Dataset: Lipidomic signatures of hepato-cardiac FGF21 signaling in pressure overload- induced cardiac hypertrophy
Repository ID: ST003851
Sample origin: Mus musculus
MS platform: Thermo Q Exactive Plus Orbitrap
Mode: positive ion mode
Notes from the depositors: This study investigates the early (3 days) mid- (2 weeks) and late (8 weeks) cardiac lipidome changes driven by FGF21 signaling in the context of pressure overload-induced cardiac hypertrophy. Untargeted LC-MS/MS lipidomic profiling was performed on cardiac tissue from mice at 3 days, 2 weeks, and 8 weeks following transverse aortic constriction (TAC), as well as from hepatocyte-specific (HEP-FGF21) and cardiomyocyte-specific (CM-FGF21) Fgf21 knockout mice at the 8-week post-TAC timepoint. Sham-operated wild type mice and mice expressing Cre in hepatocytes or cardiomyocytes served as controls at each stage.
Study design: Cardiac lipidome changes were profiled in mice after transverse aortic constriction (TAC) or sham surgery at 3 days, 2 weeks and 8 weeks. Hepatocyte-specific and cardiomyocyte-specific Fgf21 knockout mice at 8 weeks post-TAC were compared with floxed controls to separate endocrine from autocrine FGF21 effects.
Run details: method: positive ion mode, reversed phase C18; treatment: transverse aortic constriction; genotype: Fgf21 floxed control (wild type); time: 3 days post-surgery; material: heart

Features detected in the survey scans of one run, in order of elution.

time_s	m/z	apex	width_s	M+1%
879	546.364	7.6e4	34	-
879	840.728	7.4e4	12	-
879	814.688	7.0e4	6	-
879	658.511	6.7e4	75	-
879	532.385	6.3e4	21	-
880	830.663	1.1e6	6	48
880	694.682	1.1e6	4	-
880	1495.962	4.0e5	6	76
880	577.519	2.3e5	5	-
880	732.616	1.8e5	6	-
880	422.275	1.1e5	76	-
880	458.347	9.3e4	136	-
880	372.238	7.9e4	92	-
880	392.228	7.8e4	30	-
880	360.274	7.3e4	34	-
880	529.414	7.1e4	80	-
880	256.263	7.1e4	301	-
880	388.305	6.8e4	31	-
880	402.321	6.3e4	27	-
881	800.716	7.0e5	7	56
881	758.669	4.6e5	13	55
881	744.653	2.0e5	13	-
881	684.613	1.8e5	27	51
881	757.650	1.5e5	6	-
881	386.290	8.6e4	75	-
881	488.300	8.4e4	20	-
881	298.346	7.5e4	59	-
881	562.359	7.5e4	32	-
881	396.456	6.8e4	47	-
881	492.353	6.8e4	34	-
881	475.289	6.2e4	15	-
881	474.379	6.1e4	7	-
883	502.411	1.5e5	35	-
883	502.337	1.2e5	41	-
883	408.295	1.0e5	76	-
883	414.285	9.2e4	73	-
883	734.570	8.8e4	22	-
883	330.227	8.5e4	174	-
883	380.264	7.9e4	71	-
883	562.404	7.9e4	31	-
883	516.353	7.1e4	44	-
883	416.215	6.9e4	55	-
883	343.295	6.8e4	19	-
884	251.196	1.0e5	10	-
884	518.332	9.8e4	71	-
884	488.358	8.6e4	75	-
886	1462.972	3.4e5	9	98
886	1438.973	2.4e5	11	85
886	1421.945	1.8e5	11	-
886	888.707	1.6e5	16	-
886	414.321	7.9e4	89	-
888	1488.988	1.4e6	10	71
888	1471.961	1.3e6	7	79
888	1447.962	1.3e6	8	83
888	508.349	1.2e6	7	-
888	388.255	9.0e5	7	-
888	621.488	6.8e5	11	60
888	169.086	5.8e5	7	-
888	833.582	4.2e5	7	-
888	590.428	3.9e5	7	-
888	163.075	2.9e5	11	-
888	872.691	2.9e5	10	-
888	358.367	2.7e5	30	-
888	376.233	2.2e5	330	-
888	195.123	1.9e5	135	-
888	862.692	1.8e5	15	-
888	195.101	1.8e5	10	-
888	964.738	1.7e5	13	-
888	476.285	1.7e5	24	-
888	153.091	1.6e5	82	-
888	548.379	1.5e5	36	-
888	165.091	1.5e5	22	-
888	418.243	1.4e5	22	-
888	634.453	1.3e5	110	-
890	187.061	1.2e5	86	-
890	235.169	1.1e5	15	-
890	193.122	1.0e5	124	-
890	267.159	9.9e4	125	-
890	239.127	8.6e4	35	-
892	665.513	3.5e5	11	-
892	881.472	2.1e5	13	-
892	534.363	8.5e4	45	-
894	695.503	1.2e6	8	-
894	664.659	1.1e6	6	-
894	914.723	6.1e5	8	66
894	806.569	5.7e5	35	-
894	788.673	3.6e5	21	42
894	473.377	1.2e5	64	-
894	244.190	8.2e4	12	-
894	406.243	8.1e4	55	-
896	864.707	6.9e5	14	-
896	794.644	3.6e5	10	-
896	810.600	1.5e5	25	-
896	488.395	1.1e5	55	-
896	432.259	1.1e5	72	-
896	400.269	1.1e5	119	-
896	759.637	8.0e4	12	-
898	186.058	9.6e5	145	-
898	1414.973	7.7e5	8	90
898	547.471	7.5e5	10	35
898	1009.804	6.6e5	13	-
898	1397.947	4.9e5	8	-
898	1483.030	3.8e5	8	-
898	648.462	1.6e5	25	-
898	155.106	8.5e4	14	-
900	1058.816	9.8e5	8	75
900	1084.831	9.6e5	14	70
900	1112.862	8.8e5	14	-
900	1070.815	4.6e5	14	-
900	833.472	3.8e5	10	43
900	814.690	3.0e5	14	-
900	850.499	3.0e5	10	-
900	851.482	2.8e5	12	-
900	701.603	1.0e5	10	-
900	516.353	9.9e4	14	-
900	432.237	9.8e4	43	-
902	982.785	1.4e6	8	67
902	890.722	1.0e6	10	74
902	941.718	6.0e5	6	-
902	712.644	4.0e5	10	-
902	838.692	3.8e5	14	49
902	916.715	3.6e5	13	-
902	813.683	2.1e5	23	-
902	226.180	1.8e5	120	-
902	290.159	1.5e5	51	-
902	900.741	1.3e5	9	-
902	734.569	1.2e5	23	-
902	478.301	1.0e5	55	-
902	227.127	9.9e4	17	-
902	392.287	9.1e4	18	-
902	432.280	8.5e4	25	-
904	1008.802	9.0e5	13	-
904	865.710	6.1e5	14	-
904	634.539	5.9e5	25	39
904	874.726	3.0e5	13	-
904	675.535	2.9e5	21	58
904	228.196	1.5e5	354	-
904	392.227	8.6e4	17	-
906	764.676	7.0e5	6	-
906	587.503	3.8e5	11	-
906	790.574	1.2e5	21	-
908	790.692	7.1e5	11	51
908	673.518	6.2e5	9	46
908	1088.861	5.1e5	15	-
908	651.536	4.2e5	19	55
908	826.710	2.6e5	6	-
908	297.242	9.3e4	19	-
908	486.343	8.6e4	81	-
911	1060.832	9.7e5	13	82
911	958.786	8.7e5	11	65
911	1416.988	7.4e5	13	78
911	547.472	6.3e5	11	-
911	858.754	6.1e5	6	-
911	1399.963	4.2e5	6	-
911	677.550	1.4e5	13	-
913	954.754	1.4e6	6	-
913	980.769	7.4e5	13	-
913	930.754	4.0e5	19	-
913	961.778	2.1e5	13	-
915	1009.796	1.0e6	11	-
915	1050.846	8.2e5	13	-
915	866.703	6.0e5	11	-
915	908.770	5.1e5	13	69
915	854.723	4.5e5	13	53
915	339.288	3.9e5	13	-
915	1066.845	3.6e5	19	-
915	758.568	1.9e5	41	-
915	183.101	1.2e5	112	-
915	330.264	1.1e5	89	-
915	614.483	1.0e5	29	-
917	893.722	1.5e6	8	-
917	910.786	1.2e6	8	71
917	878.723	2.9e5	17	-
917	1090.876	2.4e5	17	-
919	897.767	8.6e5	8	-
919	892.717	7.1e5	8	-
919	1063.851	5.2e5	13	-
919	1104.892	2.0e5	17	-
921	1200.893	5.9e5	6	-
921	1484.037	5.4e5	15	-
921	246.242	1.5e5	49	-
921	704.516	1.3e5	154	-
921	779.593	1.1e5	50	-
923	708.192	1.5e6	6	-
923	924.772	1.4e6	6	-
923	1010.790	1.3e6	8	-
923	1046.816	1.1e6	8	72
923	936.780	9.4e5	8	72
923	1061.783	8.8e5	6	-
923	399.252	8.1e5	8	-
923	1051.850	5.8e5	23	-
923	956.769	5.5e5	11	68
923	615.534	5.0e5	8	-
923	1067.850	2.0e5	19	-
923	208.133	1.4e5	122	-
925	766.692	8.5e5	6	-
925	740.675	4.8e5	8	-
925	1419.004	4.1e5	8	83
925	549.487	2.6e5	21	-
927	604.537	9.4e5	10	-
927	989.809	7.8e5	13	-
927	578.522	4.3e5	10	-
927	1401.977	3.1e5	10	-
927	385.273	2.8e5	25	-
927	195.138	1.2e5	145	-
927	748.541	1.1e5	13	-
929	1025.835	1.3e6	15	-
929	860.770	1.0e6	6	-
929	902.817	5.4e5	10	-
929	1039.824	3.8e5	15	-
929	636.556	1.9e5	21	-
929	474.342	1.6e5	83	-
929	478.300	1.2e5	15	-
932	958.785	9.2e5	8	64
932	1027.851	7.5e5	8	-
932	976.745	4.4e5	13	-
932	1001.755	3.2e5	21	-
932	857.742	3.2e5	10	-
932	754.691	1.9e5	12	-
932	492.317	1.5e5	264	-
932	400.268	1.4e5	40	-
932	487.506	1.4e5	21	-
932	831.728	1.3e5	15	-
934	518.331	1.6e5	54	-
934	506.332	1.6e5	42	-
934	300.201	1.3e5	12	-
934	1460.038	1.3e5	10	-
936	879.744	5.9e5	10	-
936	1485.048	3.2e5	36	88
936	1049.834	2.6e5	25	-
936	195.122	1.4e5	23	-
936	179.106	1.4e5	161	-
936	490.301	1.3e5	217	-
936	458.347	1.1e5	12	-
936	723.530	1.1e5	10	-
938	1030.852	1.4e6	12	69
938	1044.858	7.9e5	12	59
938	1056.834	6.9e5	10	67
938	1002.820	4.0e5	29	-
938	520.348	1.7e5	234	-
940	1430.008	1.4e6	10	86
940	832.739	7.5e5	10	53
940	984.800	6.0e5	15	-
940	1403.994	5.5e5	8	-
940	806.723	2.9e5	10	-
940	1228.922	2.7e5	8	-
940	392.264	2.0e5	238	-
940	780.708	1.7e5	8	-
940	372.274	1.5e5	143	-
940	452.394	1.2e5	8	-
942	1038.848	1.4e6	6	84
942	629.550	1.3e6	10	45
942	1457.027	1.1e6	8	49
942	1482.038	8.6e5	10	88
942	1421.020	8.1e5	8	91
942	1081.898	5.3e5	6	97
942	977.756	4.7e5	17	69
942	1023.793	4.3e5	6	-
944	502.316	6.3e5	262	-
944	408.295	1.8e5	211	-
944	358.368	1.8e5	215	-
944	488.321	1.5e5	95	-
946	768.707	1.1e6	8	53
946	934.761	7.1e5	6	78
946	1068.893	6.9e5	12	74
946	1003.771	4.6e5	8	-
946	960.774	3.9e5	12	-
948	502.337	1.6e5	43	-
948	1094.909	1.4e5	16	-
950	422.274	1.8e5	97	-
950	807.573	1.5e5	21	-
950	468.389	1.4e5	33	-
950	1474.979	1.3e5	12	-
950	550.628	1.3e5	22	-
950	614.484	1.1e5	37	-
952	651.534	9.7e5	8	-
952	939.790	6.3e5	10	-
952	404.300	2.1e5	207	-
952	1005.785	2.0e5	20	-
952	394.352	1.7e5	39	-
952	184.180	1.7e5	39	-
952	512.416	1.6e5	206	-
954	989.827	1.3e6	8	-
954	1006.851	1.2e6	16	82
954	1423.035	6.4e5	10	103
954	953.728	6.2e5	20	68
954	782.723	5.0e5	12	-
954	1046.874	4.5e5	18	85
954	1406.006	3.7e5	25	115
954	330.336	2.7e5	45	-
954	272.258	1.6e5	200	-
954	364.232	1.6e5	427	-
954	272.185	1.5e5	14	-
954	540.447	1.5e5	191	-
954	432.259	1.4e5	212	-
954	576.374	1.2e5	18	-
956	979.771	9.4e5	8	75
956	808.739	7.3e5	8	42
956	1450.053	3.9e5	8	-
956	406.280	3.7e5	221	-
956	1476.069	2.9e5	10	-
956	1433.027	2.6e5	8	-
956	1084.866	1.5e5	8	-
956	370.258	1.4e5	35	-
956	176.139	1.4e5	20	-
958	1000.804	6.7e5	16	75
958	1070.907	3.6e5	23	-
958	1084.923	2.5e5	20	-
958	386.253	1.6e5	298	-
958	156.138	1.2e5	21	-
960	1021.866	8.3e5	20	93
960	929.732	6.4e5	10	-
960	945.730	3.3e5	8	-
960	1048.887	2.8e5	8	-
960	394.280	1.9e5	228	-
960	492.352	1.1e5	20	-
962	936.777	1.4e6	6	63
962	962.790	6.4e5	8	-
962	506.333	1.7e5	182	-
962	342.227	1.3e5	184	-
964	906.847	1.4e6	8	-
964	890.797	9.6e5	6	-
964	838.782	7.5e5	16	-
964	880.833	3.3e5	12	-
964	450.306	2.4e5	129	-
964	434.311	2.2e5	227	-
964	416.264	2.0e5	210	-
964	474.306	1.8e5	276	-
964	518.332	1.4e5	180	-
964	546.363	1.0e5	21	-
967	946.843	1.5e6	8	-
967	884.778	1.1e6	6	-
967	956.836	9.9e5	12	63
967	929.810	9.4e5	10	-
967	415.211	3.9e5	275	-
967	908.774	3.4e5	14	-
967	239.148	3.0e5	47	-
967	300.144	2.7e5	54	-
967	318.190	2.7e5	35	-
967	448.290	2.4e5	234	-
967	195.122	2.2e5	33	-
967	313.273	2.2e5	76	-
967	458.347	1.9e5	87	-
967	420.258	1.9e5	74	-
967	212.212	1.7e5	48	-
967	452.321	1.5e5	18	-
967	748.542	1.4e5	14	-
967	267.158	1.2e5	24	-
968	931.745	3.7e5	18	-
968	474.284	3.2e5	83	-
968	503.320	2.5e5	261	-
968	362.217	1.7e5	314	-
968	332.206	1.7e5	140	-
968	402.248	1.6e5	277	-
968	452.394	1.6e5	103	-
968	388.232	1.5e5	33	-
968	330.227	1.5e5	80	-
968	488.358	1.4e5	198	-
970	968.837	1.2e6	14	70
970	360.238	3.4e5	220	-
970	939.796	2.3e5	14	-
970	835.605	1.1e5	16	-
970	414.321	1.1e5	171	-
970	508.347	9.9e4	24	-
973	810.755	1.2e6	8	-
973	1002.821	9.2e5	6	55
973	1072.926	3.9e5	12	70
973	374.253	3.0e5	223	-
973	464.322	1.9e5	232	-
973	444.295	1.9e5	242	-
973	504.316	1.2e5	182	-
975	889.786	1.2e6	8	-
975	1028.863	1.1e6	12	84
975	390.248	2.4e5	234	-
975	460.290	1.7e5	236	-
975	534.363	1.2e5	13	-
977	983.803	9.9e5	8	74
977	858.792	6.8e5	14	-
977	490.337	2.2e5	227	-
979	563.540	9.1e5	12	-
979	964.806	4.1e5	8	-
979	1054.878	2.7e5	20	86
981	976.875	3.8e5	8	-
981	446.274	2.3e5	117	-
981	436.290	1.6e5	33	-
981	184.181	1.3e5	60	-
981	267.159	1.1e5	163	-
981	416.214	1.1e5	10	-
983	931.819	1.5e6	10	-
983	970.855	1.2e6	10	-
983	1012.898	8.5e5	14	55
983	274.274	8.0e5	264	21
983	866.817	7.3e5	6	56
983	892.812	6.0e5	17	-
983	943.823	4.3e5	21	-
983	302.305	3.4e5	154	-
983	434.275	2.3e5	234	-
983	366.248	1.9e5	238	-
983	272.185	1.6e5	170	-
983	330.263	1.5e5	59	-
